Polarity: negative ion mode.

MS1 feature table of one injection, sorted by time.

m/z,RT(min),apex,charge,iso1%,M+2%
1473.529,3.19,9.9e0,-,-,-
206.971,3.19,9.8e0,-,-,-
116.926,3.21,2.3e1,-,-,-
117.052,3.21,3.0e1,-,-,-
145.925,3.22,5.1e0,-,-,-
229.015,3.23,6.1e0,-,-,-
163.037,3.24,8.1e0,-,-,-
193.050,3.25,3.5e1,-,-,-
112.984,3.26,5.7e0,-,-,-
137.006,3.27,4.7e1,-,-,-
514.156,3.27,3.1e1,-,-,-
183.012,3.27,2.1e1,-,-,-
565.052,3.27,1.0e1,-,-,-
441.046,3.28,2.3e1,-,-,-
118.991,3.28,5.1e0,-,-,-
440.036,3.30,6.1e0,-,-,-
162.889,3.32,8.1e0,-,-,-
262.851,3.33,6.1e0,-,-,-
1794.562,3.34,1.0e1,-,-,-
1793.649,3.34,9.1e0,-,-,-
162.983,3.34,9.1e0,-,-,-
102.947,3.37,1.3e1,-,-,-
371.090,3.38,4.8e1,-,-,-
1038.122,3.38,2.8e1,-,-,-
453.052,3.38,2.8e1,-,-,-
371.099,3.39,3.4e1,-,-,-
226.879,3.39,2.4e1,-,-,-
529.004,3.40,5.0e1,-,-,-
574.046,3.40,3.4e1,-,-,-
448.569,3.40,2.9e1,-,-,-
116.930,3.40,2.3e1,-,-,-
462.039,3.40,1.6e1,-,-,-
542.997,3.40,1.0e1,-,-,-
898.102,3.41,5.2e1,-,-,-
597.924,3.41,4.8e1,-,-,-
499.965,3.41,4.5e1,-,-,-
935.062,3.41,3.9e1,-,-,-
205.040,3.41,2.9e1,-,-,-
152.895,3.41,2.8e1,-,-,-
541.969,3.41,2.3e1,-,-,-
469.035,3.41,1.7e1,-,-,-
1265.232,3.41,1.2e1,-,-,-
489.024,3.42,3.2e1,-,-,-
921.041,3.42,2.7e1,-,-,-
889.077,3.43,9.1e0,-,-,-
397.989,3.43,3.2e1,-,-,-
531.032,3.44,3.8e1,-,-,-
784.125,3.44,2.6e1,-,-,-
372.036,3.45,4.1e1,-,-,-
116.926,3.45,2.0e1,-,-,-
502.959,3.46,5.1e0,-,-,-
161.047,3.48,5.7e0,-,-,-
903.246,3.48,2.9e1,-,-,-
103.922,3.48,9.2e0,-,-,-
335.050,3.48,5.1e0,-,-,-
784.141,3.49,2.3e1,-,-,-
134.985,3.49,7.1e0,-,-,-
954.193,3.49,6.6e0,-,-,-
786.127,3.49,3.0e0,-,-,-
482.045,3.50,1.9e1,-,-,-
103.917,3.50,1.1e1,-,-,-
152.897,3.50,9.1e0,-,-,-
552.155,3.50,7.1e0,-,-,-
495.002,3.51,6.1e0,-,-,-
1216.904,3.53,1.6e1,-,-,-
429.132,3.54,4.4e1,-,-,-
138.058,3.54,1.1e1,-,-,-
420.036,3.54,7.1e0,-,-,-
247.064,3.55,4.7e1,-,-,-
293.120,3.55,4.0e1,-,-,-
455.088,3.55,3.8e1,-,-,-
116.928,3.55,2.7e1,-,-,-
1217.401,3.55,1.0e1,-,-,-
162.981,3.55,1.0e1,-,-,-
277.118,3.56,4.1e1,-,-,-
101.021,3.56,4.1e0,-,-,-
784.134,3.57,2.5e1,-,-,-
649.196,3.57,6.1e0,-,-,-
137.006,3.58,5.2e1,-,-,-
135.044,3.58,3.5e1,-,-,-
151.042,3.58,8.9e0,-,-,-
111.008,3.59,1.3e1,-,-,-
611.144,3.59,1.1e1,-,-,-
444.102,3.59,1.0e1,-,-,-
175.060,3.59,2.0e1,-,-,-
146.938,3.60,1.3e1,-,-,-
173.871,3.61,7.1e0,-,-,-
117.925,3.61,5.1e0,-,-,-
285.124,3.62,1.6e1,-,-,-
103.918,3.62,1.4e1,-,-,-
145.925,3.63,1.0e1,-,-,-
178.977,3.63,9.1e0,-,-,-
112.982,3.64,5.1e0,-,-,-
134.986,3.65,8.1e0,-,-,-
151.036,3.65,1.0e1,-,-,-
206.965,3.65,1.0e1,-,-,-
190.924,3.65,7.1e0,-,-,-
218.868,3.65,4.1e0,-,-,-
1538.027,3.66,8.1e0,-,-,-
102.949,3.67,2.0e1,-,-,-
386.098,3.68,7.1e0,-,-,-
381.173,3.69,1.7e1,-,-,-
164.045,3.70,1.1e1,-,-,-
909.293,3.73,1.5e1,-,-,-
190.929,3.73,5.1e0,-,-,-
1135.325,3.74,2.3e1,-,-,-
778.159,3.74,1.5e1,-,-,-
871.134,3.74,1.5e1,-,-,-
116.926,3.75,3.2e1,-,-,-
810.134,3.75,6.1e0,-,-,-
840.139,3.76,5.3e1,-,-,-
858.145,3.76,2.0e1,-,-,-
146.936,3.76,1.2e1,-,-,-
118.990,3.76,6.1e0,-,-,-
401.080,3.76,2.0e1,-,-,-
1175.272,3.78,1.8e1,-,-,-
183.013,3.78,1.4e1,-,-,-
387.052,3.79,1.2e1,-,-,-
259.011,3.80,1.3e1,-,-,-
466.078,3.81,2.1e1,-,-,-
504.023,3.81,1.9e1,-,-,-
864.098,3.81,1.3e1,-,-,-
524.993,3.82,1.9e1,-,-,-
448.048,3.82,1.5e1,-,-,-
897.080,3.82,1.3e1,-,-,-
925.037,3.82,9.1e0,-,-,-
808.172,3.83,4.2e1,-,-,-
266.075,3.83,3.0e1,-,-,-
372.034,3.83,3.0e1,-,-,-
113.025,3.83,1.7e1,-,-,-
371.096,3.83,1.6e1,-,-,-
522.968,3.83,1.5e1,-,-,-
357.080,3.83,1.2e1,-,-,-
207.052,3.84,5.0e1,-,-,-
862.116,3.84,4.9e1,-,-,-
841.179,3.84,4.7e1,-,-,-
807.202,3.84,3.9e1,-,-,-
439.029,3.84,2.6e1,-,-,-
600.064,3.84,2.6e1,-,-,-
165.053,3.84,2.5e1,-,-,-
278.076,3.84,8.1e0,-,-,-
277.067,3.85,2.9e1,-,-,-
116.930,3.86,3.8e1,-,-,-
511.972,3.86,4.1e1,1,22,-
739.190,3.86,3.4e1,-,-,-
193.050,3.86,2.3e1,-,-,-
629.942,3.86,2.0e1,-,-,-
433.199,3.87,1.8e1,-,-,-
434.056,3.92,4.7e1,-,-,-
597.001,3.92,8.1e0,-,-,-
978.125,3.93,2.9e1,-,-,-
436.047,3.93,8.1e0,-,-,-
572.976,3.93,8.1e0,-,-,-
491.048,3.94,1.7e1,-,-,-
103.919,3.94,1.3e1,-,-,-
535.992,3.97,3.1e1,-,-,-
623.142,3.97,2.3e1,-,-,-
295.077,3.97,2.3e1,-,-,-
610.964,3.97,8.9e0,-,-,-
427.084,3.98,3.7e1,-,-,-
739.196,3.98,3.3e1,-,-,-
401.095,3.98,2.4e1,-,-,-
846.094,3.98,1.8e1,-,-,-
505.064,3.98,1.7e1,-,-,-
627.151,3.98,1.4e1,-,-,-
734.140,3.99,3.5e1,-,-,-
683.246,3.99,2.6e1,-,-,-
1255.317,3.99,2.2e1,-,-,-
897.131,3.99,1.2e1,-,-,-
779.175,4.00,4.7e1,-,-,-
191.033,4.00,4.6e1,-,-,-
836.359,4.01,3.1e1,1,78,-
113.023,4.01,1.6e1,-,-,-
423.158,4.02,3.6e1,-,-,-
798.297,4.02,2.5e1,-,-,-
473.160,4.03,3.7e1,-,-,-
195.064,4.03,3.6e1,-,-,-
205.121,4.03,2.5e1,-,-,-
101.024,4.03,1.8e1,-,-,-
390.116,4.03,3.3e1,-,-,-
536.059,4.03,1.8e1,-,-,-
505.165,4.04,5.0e1,-,-,-
975.341,4.04,2.5e1,-,-,-
372.037,4.04,1.4e1,-,-,-
475.157,4.06,8.8e0,-,-,-
885.156,4.06,6.1e0,-,-,-
460.133,4.07,2.5e1,-,-,-
769.197,4.08,1.6e1,-,-,-
491.144,4.08,1.5e1,-,-,-
134.983,4.08,1.1e1,-,-,-
183.012,4.10,1.7e1,-,-,-
478.039,4.10,1.2e1,-,-,-
146.937,4.10,9.1e0,-,-,-
247.063,4.10,8.7e0,-,-,-
115.923,4.10,6.1e0,-,-,-
116.929,4.11,2.8e1,-,-,-
102.946,4.11,2.2e1,-,-,-
162.979,4.12,1.0e1,-,-,-
695.216,4.13,6.4e0,-,-,-
667.174,4.14,3.1e1,-,-,-
534.166,4.14,1.7e1,-,-,-
149.059,4.14,7.1e0,-,-,-
1360.347,4.15,3.0e1,-,-,-
573.076,4.16,2.1e1,-,-,-
576.120,4.16,1.5e1,-,-,-
581.192,4.16,1.4e1,-,-,-
799.297,4.16,4.9e0,-,-,-
370.076,4.17,3.2e1,-,-,-
674.594,4.17,2.1e1,-,-,-
696.605,4.17,1.2e1,-,-,-
118.991,4.17,7.1e0,-,-,-
657.159,4.18,5.1e1,2,64,-
486.103,4.18,1.1e1,-,-,-
784.279,4.18,4.1e0,-,-,-
567.134,4.19,2.9e1,-,-,-
533.165,4.19,4.8e1,-,-,-
729.218,4.19,2.5e1,-,-,-
390.128,4.19,2.0e1,-,-,-
534.157,4.19,1.6e1,-,-,-
133.013,4.20,3.1e1,-,-,-
164.043,4.20,2.4e1,-,-,-
163.039,4.20,1.9e1,-,-,-
207.032,4.20,1.8e1,-,-,-
513.204,4.21,5.3e1,-,-,-
183.011,4.23,1.8e1,-,-,-
137.006,4.24,4.6e1,-,-,-
733.242,4.24,8.1e0,-,-,-
777.240,4.25,3.1e1,-,-,-
372.047,4.25,1.7e1,-,-,-
102.949,4.25,1.7e1,-,-,-
662.203,4.25,4.1e1,-,-,-
116.927,4.25,3.7e1,-,-,-
646.053,4.26,4.8e1,-,-,-
262.070,4.26,2.8e1,-,-,-
694.079,4.26,2.4e1,-,-,-
718.018,4.26,1.7e1,-,-,-
369.072,4.26,1.5e1,-,-,-
134.867,4.26,5.1e0,-,-,-
718.991,4.26,5.1e0,-,-,-
134.989,4.27,1.1e1,-,-,-
998.236,4.27,4.6e0,-,-,-
115.918,4.28,1.0e1,-,-,-
411.015,4.28,4.1e0,-,-,-
101.022,4.29,3.1e1,-,-,-
391.084,4.29,2.4e1,-,-,-
161.044,4.30,3.0e1,-,-,-
113.024,4.30,2.5e1,-,-,-
445.076,4.30,1.0e1,-,-,-
1361.410,4.30,1.4e1,-,-,-
432.186,4.30,5.1e0,-,-,-
431.190,4.31,1.5e1,-,-,-
112.983,4.31,5.1e0,-,-,-
1359.339,4.32,5.3e1,1,73,-
535.191,4.32,2.2e1,-,-,-
125.874,4.32,4.1e0,-,-,-
102.947,4.33,2.0e1,-,-,-
677.079,4.34,6.8e0,-,-,-
134.984,4.35,8.1e0,-,-,-
878.287,4.36,7.1e0,-,-,-
777.250,4.36,4.3e1,-,-,-
441.276,4.36,4.0e1,-,-,-
784.124,4.36,5.2e0,-,-,-
591.164,4.37,3.2e1,-,-,-
852.139,4.37,1.8e1,-,-,-
756.207,4.37,1.6e1,-,-,-
829.295,4.38,1.8e1,-,-,-
944.324,4.38,1.5e1,-,-,-
101.026,4.38,7.1e0,-,-,-
577.149,4.39,8.1e0,-,-,-
480.095,4.40,2.2e1,-,-,-
563.135,4.40,1.1e1,-,-,-
115.918,4.40,8.1e0,-,-,-
125.869,4.40,5.1e0,-,-,-
697.186,4.41,2.9e1,-,-,-
145.928,4.41,7.1e0,-,-,-
223.054,4.43,1.9e1,-,-,-
183.008,4.43,1.5e1,-,-,-
134.985,4.43,7.3e0,-,-,-
100.931,4.43,6.1e0,-,-,-
161.046,4.43,5.1e0,-,-,-
858.318,4.43,4.1e0,-,-,-
102.951,4.44,1.8e1,-,-,-
146.935,4.44,1.2e1,-,-,-
162.977,4.44,1.2e1,-,-,-
891.279,4.44,5.1e0,-,-,-
981.254,4.45,6.1e0,-,-,-
206.971,4.46,1.4e1,-,-,-
729.217,4.47,1.8e1,-,-,-
869.265,4.47,7.1e0,-,-,-
763.268,4.47,4.1e0,-,-,-
829.310,4.47,4.8e1,-,-,-
753.210,4.47,1.4e1,-,-,-
649.235,4.48,6.1e0,-,-,-
777.251,4.49,2.2e1,-,-,-
423.182,4.50,4.1e1,-,-,-
565.039,4.51,1.5e1,-,-,-
445.031,4.52,4.3e1,-,-,-
993.090,4.52,3.6e1,-,-,-
284.997,4.52,3.2e1,-,-,-
958.120,4.52,3.0e1,-,-,-
558.005,4.52,2.0e1,-,-,-
527.053,4.52,1.8e1,-,-,-
579.951,4.52,9.5e0,-,-,-
259.010,4.52,4.5e1,-,-,-
978.097,4.52,4.2e1,-,-,-
578.974,4.52,3.3e1,-,-,-
495.064,4.52,3.2e1,-,-,-
152.893,4.52,2.5e1,-,-,-
283.989,4.53,4.7e1,-,-,-
467.063,4.53,2.2e1,-,-,-
223.998,4.53,1.8e1,-,-,-
299.033,4.53,1.2e1,-,-,-
538.992,4.53,9.1e0,-,-,-
612.187,4.54,1.5e1,-,-,-
485.110,4.56,5.3e1,-,-,-
581.167,4.56,3.0e1,-,-,-
132.871,4.57,6.7e0,-,-,-
528.097,4.58,1.6e1,-,-,-
755.222,4.58,9.3e0,-,-,-
103.918,4.58,9.1e0,-,-,-
815.342,4.60,1.9e1,-,-,-
623.159,4.60,6.1e0,-,-,-
665.124,4.61,4.5e1,-,-,-
603.598,4.61,4.1e1,-,-,-
693.108,4.61,3.2e1,-,-,-
707.101,4.61,1.6e1,-,-,-
431.091,4.62,4.6e1,-,-,-
645.138,4.62,4.6e1,-,-,-
137.007,4.62,4.5e1,-,-,-
666.032,4.62,2.7e1,-,-,-
576.797,4.62,2.0e1,-,-,-
777.247,4.62,1.8e1,-,-,-
661.102,4.62,1.4e1,-,-,-
115.919,4.62,1.3e1,-,-,-
630.056,4.63,5.1e1,-,-,-
685.044,4.63,1.5e1,-,-,-
991.322,4.63,1.5e1,-,-,-
134.985,4.63,1.0e1,-,-,-
684.065,4.63,5.1e0,-,-,-
633.263,4.63,3.8e1,-,-,-
702.001,4.63,3.6e1,-,-,-
117.928,4.63,7.4e0,-,-,-
117.923,4.64,1.0e1,-,-,-
975.355,4.65,3.8e1,-,-,-
959.362,4.65,2.8e1,-,-,-
386.118,4.66,3.8e1,-,-,-
664.092,4.66,8.4e0,-,-,-
567.186,4.67,2.1e1,-,-,-
619.112,4.67,1.7e1,-,-,-
162.982,4.67,9.1e0,-,-,-
609.168,4.68,2.9e1,-,-,-
427.193,4.68,2.9e1,-,-,-
401.168,4.68,2.2e1,-,-,-
492.092,4.68,9.1e0,-,-,-
961.250,4.68,5.1e0,-,-,-
178.836,4.68,5.1e0,-,-,-
474.138,4.69,1.1e1,-,-,-
419.132,4.69,3.7e1,-,-,-
782.297,4.71,3.9e1,1,38,-
812.262,4.71,7.3e0,-,-,-
814.280,4.71,5.1e0,-,-,-
759.250,4.72,1.2e1,-,-,-
782.283,4.73,3.5e1,1,43,-
161.043,4.73,2.4e1,-,-,-
446.039,4.74,1.3e1,-,-,-
101.023,4.74,9.2e0,-,-,-
579.172,4.74,7.3e0,-,-,-
405.181,4.74,7.1e0,-,-,-
115.919,4.74,9.9e0,-,-,-
134.992,4.74,9.1e0,-,-,-
125.880,4.75,5.1e0,-,-,-
585.188,4.76,4.5e1,-,-,-
102.948,4.76,2.2e1,-,-,-
207.005,4.77,2.8e1,-,-,-
103.920,4.77,1.3e1,-,-,-
134.985,4.77,1.2e1,-,-,-
146.944,4.77,1.1e1,-,-,-
118.988,4.77,5.9e0,-,-,-
855.322,4.79,2.2e1,-,-,-
586.185,4.79,2.0e1,-,-,-
611.175,4.79,7.1e0,-,-,-
593.086,4.80,4.9e1,-,-,-
597.102,4.80,2.9e1,-,-,-
642.071,4.80,1.1e1,-,-,-
195.065,4.80,3.6e1,-,-,-
183.010,4.80,1.7e1,-,-,-
575.102,4.80,8.1e0,-,-,-
907.293,4.81,1.8e1,-,-,-
591.157,4.81,1.2e1,-,-,-
587.185,4.81,8.1e0,-,-,-
754.236,4.82,2.1e1,-,-,-
146.936,4.82,1.2e1,-,-,-
345.111,4.83,3.3e1,-,-,-
611.189,4.85,1.5e1,-,-,-
761.258,4.85,9.5e0,-,-,-
914.347,4.85,8.1e0,-,-,-
913.328,4.86,2.4e1,-,-,-
506.127,4.88,3.7e1,1,25,-
899.124,4.88,2.4e1,-,-,-
831.969,4.88,1.3e1,-,-,-
